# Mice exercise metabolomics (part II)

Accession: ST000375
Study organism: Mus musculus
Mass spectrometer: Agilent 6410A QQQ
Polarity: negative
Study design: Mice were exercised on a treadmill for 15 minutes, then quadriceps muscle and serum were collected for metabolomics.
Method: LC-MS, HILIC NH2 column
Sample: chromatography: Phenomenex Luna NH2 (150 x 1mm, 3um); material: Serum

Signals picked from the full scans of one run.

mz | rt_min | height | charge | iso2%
708.134 | 16.69 | 1.3e3 | - | -
134.048 | 16.69 | 1.2e3 | - | -
404.017 | 16.69 | 1.1e3 | - | -
144.056 | 16.69 | 1.0e3 | - | -
746.090 | 16.69 | 1.0e3 | - | -
806.988 | 16.69 | 8.2e2 | - | -
108.902 | 16.69 | 8.1e2 | - | -
197.812 | 16.70 | 2.4e3 | - | -
1194.968 | 16.70 | 1.9e3 | - | -
138.943 | 16.70 | 1.3e3 | - | -
197.809 | 16.72 | 2.3e3 | - | -
132.940 | 16.72 | 2.2e3 | - | -
195.812 | 16.72 | 2.2e3 | - | -
173.958 | 16.72 | 9.1e2 | - | -
1189.081 | 16.74 | 3.1e3 | - | -
1191.188 | 16.74 | 2.8e3 | - | -
199.807 | 16.74 | 1.4e3 | - | -
1191.083 | 16.75 | 3.8e3 | - | -
1190.980 | 16.75 | 3.7e3 | - | -
121.032 | 16.75 | 3.1e3 | - | -
1191.275 | 16.75 | 2.2e3 | - | -
283.267 | 16.75 | 1.9e3 | - | -
210.925 | 16.75 | 1.1e3 | - | -
285.100 | 16.75 | 7.9e2 | - | -
1185.487 | 16.77 | 3.6e3 | - | -
1082.806 | 16.77 | 3.3e3 | - | -
1081.154 | 16.79 | 2.9e3 | - | -
1187.676 | 16.80 | 2.0e3 | - | -
984.298 | 16.80 | 8.0e2 | - | -
987.821 | 16.82 | 3.1e3 | - | -
1071.349 | 16.82 | 1.3e3 | - | -
1185.575 | 16.84 | 3.5e3 | - | -
1185.677 | 16.84 | 2.8e3 | - | -
136.932 | 16.84 | 1.2e3 | - | -
230.912 | 16.85 | 1.0e3 | - | -
1040.039 | 16.85 | 9.0e2 | - | -
611.144 | 16.85 | 7.9e2 | - | -
154.935 | 16.87 | 3.1e3 | - | -
172.902 | 16.87 | 2.1e3 | - | -
1086.279 | 16.87 | 1.8e3 | - | -
1002.172 | 16.87 | 1.4e3 | - | -
1197.373 | 16.87 | 1.3e3 | - | -
1189.658 | 16.87 | 1.3e3 | - | -
292.865 | 16.87 | 1.1e3 | - | -
288.830 | 16.87 | 8.9e2 | - | -
346.804 | 16.87 | 8.3e2 | - | -
997.019 | 16.89 | 3.4e3 | - | -
1195.070 | 16.89 | 1.8e3 | - | -
1191.379 | 16.89 | 1.6e3 | - | -
286.836 | 16.89 | 9.6e2 | - | -
1095.425 | 16.89 | 8.7e2 | - | -
1193.378 | 16.90 | 2.8e3 | - | -
1197.084 | 16.90 | 2.0e3 | - | -
1089.982 | 16.90 | 1.7e3 | - | -
1093.250 | 16.90 | 1.5e3 | - | -
308.827 | 16.90 | 1.1e3 | - | -
426.790 | 16.90 | 9.4e2 | - | -
1196.967 | 16.92 | 2.6e3 | - | -
444.759 | 16.92 | 1.0e3 | - | -
157.124 | 16.94 | 1.7e3 | - | -
294.878 | 16.94 | 8.2e2 | - | -
274.867 | 16.94 | 8.1e2 | - | -
307.077 | 16.94 | 8.0e2 | - | -
190.894 | 16.95 | 1.4e3 | - | -
306.838 | 16.95 | 1.2e3 | - | -
118.956 | 16.95 | 1.1e3 | - | -
285.101 | 16.95 | 8.9e2 | - | -
291.032 | 16.97 | 3.0e3 | - | -
230.915 | 16.97 | 1.3e3 | - | -
305.047 | 16.99 | 1.4e3 | - | -
624.724 | 16.99 | 1.2e3 | - | -
722.699 | 16.99 | 8.4e2 | - | -
252.924 | 17.00 | 2.6e3 | - | -
442.768 | 17.00 | 1.2e3 | - | -
290.865 | 17.02 | 8.1e2 | - | -
312.885 | 17.04 | 2.5e3 | - | -
468.814 | 17.04 | 1.5e3 | - | -
490.779 | 17.04 | 9.0e2 | - | -
472.816 | 17.05 | 7.9e2 | - | -
354.851 | 17.07 | 1.1e3 | - | -
294.878 | 17.07 | 9.1e2 | - | -
230.913 | 17.09 | 1.1e3 | - | -
196.928 | 17.09 | 9.2e2 | - | -
292.921 | 17.10 | 9.3e2 | - | -
274.863 | 17.10 | 8.2e2 | - | -
212.902 | 17.12 | 9.6e2 | - | -
356.845 | 17.14 | 1.1e3 | - | -
392.854 | 17.14 | 9.5e2 | - | -
488.793 | 17.15 | 2.9e3 | - | -
252.849 | 17.15 | 2.1e3 | - | -
306.835 | 17.17 | 1.4e3 | - | -
350.827 | 17.19 | 2.7e3 | - | -
394.846 | 17.19 | 2.0e3 | - | -
292.869 | 17.19 | 1.5e3 | - | -
490.770 | 17.19 | 9.1e2 | - | -
624.725 | 17.20 | 1.6e3 | - | -
171.140 | 17.22 | 9.5e2 | - | -
546.724 | 17.22 | 8.2e2 | - | -
550.780 | 17.24 | 2.2e3 | - | -
175.948 | 17.24 | 1.4e3 | - | -
272.865 | 17.24 | 1.1e3 | - | -
776.637 | 17.24 | 8.6e2 | - | -
315.879 | 17.24 | 8.2e2 | - | -
684.747 | 17.25 | 2.9e3 | - | -
604.744 | 17.25 | 1.5e3 | - | -
356.849 | 17.25 | 1.2e3 | - | -
294.883 | 17.25 | 9.6e2 | - | -
296.872 | 17.27 | 3.4e3 | - | -
626.699 | 17.27 | 1.4e3 | - | -
512.809 | 17.27 | 1.3e3 | - | -
118.952 | 17.27 | 1.1e3 | - | -
354.838 | 17.27 | 1.1e3 | - | -
472.818 | 17.27 | 8.7e2 | - | -
229.016 | 17.29 | 1.6e3 | - | -
454.818 | 17.29 | 1.2e3 | - | -
436.822 | 17.29 | 1.1e3 | - | -
566.788 | 17.30 | 2.3e3 | - | -
156.935 | 17.30 | 2.2e3 | - | -
470.812 | 17.30 | 2.0e3 | - | -
506.766 | 17.30 | 1.4e3 | - | -
820.677 | 17.30 | 1.1e3 | - | -
586.770 | 17.32 | 3.0e3 | - | -
354.844 | 17.32 | 1.3e3 | - | -
233.040 | 17.32 | 1.1e3 | - | -
474.812 | 17.32 | 8.8e2 | - | -
370.836 | 17.34 | 2.0e3 | - | -
283.266 | 17.35 | 2.1e3 | - | -
374.846 | 17.35 | 1.9e3 | - | -
376.838 | 17.35 | 9.8e2 | - | -
670.732 | 17.35 | 8.3e2 | - | -
412.881 | 17.37 | 2.3e3 | - | -
212.904 | 17.37 | 1.3e3 | - | -
444.765 | 17.37 | 9.0e2 | - | -
372.837 | 17.39 | 2.9e3 | - | -
430.856 | 17.39 | 2.1e3 | - | -
640.700 | 17.39 | 1.7e3 | - | -
292.922 | 17.39 | 1.4e3 | - | -
822.649 | 17.39 | 1.2e3 | - | -
336.886 | 17.39 | 1.0e3 | - | -
708.693 | 17.39 | 9.3e2 | - | -
331.043 | 17.39 | 8.7e2 | - | -
550.783 | 17.40 | 2.8e3 | - | -
686.718 | 17.40 | 2.1e3 | - | -
508.767 | 17.40 | 1.7e3 | - | -
836.652 | 17.40 | 1.7e3 | - | -
702.720 | 17.40 | 1.5e3 | - | -
196.897 | 17.40 | 1.3e3 | - | -
490.770 | 17.40 | 1.3e3 | - | -
506.770 | 17.42 | 1.3e3 | - | -
590.736 | 17.42 | 8.9e2 | - | -
592.741 | 17.42 | 7.8e2 | - | -
588.740 | 17.44 | 2.9e3 | - | -
738.677 | 17.44 | 2.0e3 | - | -
724.675 | 17.44 | 1.7e3 | - | -
316.875 | 17.44 | 1.4e3 | - | -
306.839 | 17.44 | 1.0e3 | - | -
332.880 | 17.45 | 3.7e3 | - | -
468.811 | 17.45 | 2.7e3 | - | -
414.847 | 17.45 | 2.6e3 | - | -
548.814 | 17.47 | 3.5e3 | - | -
550.779 | 17.47 | 2.7e3 | - | -
722.704 | 17.47 | 1.3e3 | - | -
662.762 | 17.47 | 1.1e3 | - | -
230.914 | 17.47 | 1.1e3 | - | -
177.055 | 17.47 | 1.0e3 | - | -
336.882 | 17.47 | 1.0e3 | - | -
233.041 | 17.47 | 9.7e2 | - | -
472.815 | 17.47 | 8.3e2 | - | -
172.900 | 17.49 | 1.6e3 | - | -
454.813 | 17.49 | 1.5e3 | - | -
572.759 | 17.49 | 1.0e3 | - | -
798.693 | 17.49 | 9.0e2 | - | -
158.927 | 17.50 | 2.4e3 | - | -
178.883 | 17.50 | 1.2e3 | - | -
626.695 | 17.50 | 1.1e3 | - | -
474.804 | 17.50 | 9.9e2 | - | -
642.702 | 17.50 | 8.7e2 | - | -
740.676 | 17.50 | 7.9e2 | - | -
312.876 | 17.52 | 2.9e3 | - | -
172.902 | 17.52 | 1.8e3 | - | -
143.107 | 17.55 | 7.9e2 | - | -
336.886 | 17.57 | 1.0e3 | - | -
294.879 | 17.57 | 9.3e2 | - | -
693.996 | 17.60 | 8.6e2 | - | -
747.079 | 17.64 | 3.0e3 | 1 | -
229.013 | 17.64 | 2.4e3 | - | -
633.128 | 17.65 | 1.6e3 | - | -
958.972 | 17.65 | 1.6e3 | - | -
272.093 | 17.65 | 1.1e3 | - | -
112.938 | 17.65 | 9.1e2 | - | -
883.012 | 17.65 | 8.6e2 | - | -
252.925 | 17.67 | 3.1e3 | 1 | -
460.028 | 17.67 | 2.2e3 | - | -
196.907 | 17.67 | 1.5e3 | - | -
178.886 | 17.67 | 1.5e3 | - | -
294.884 | 17.67 | 1.2e3 | - | -
685.295 | 17.67 | 8.5e2 | - | -
272.879 | 17.69 | 2.3e3 | 1 | -
440.029 | 17.69 | 1.6e3 | - | -
699.301 | 17.69 | 1.5e3 | - | -
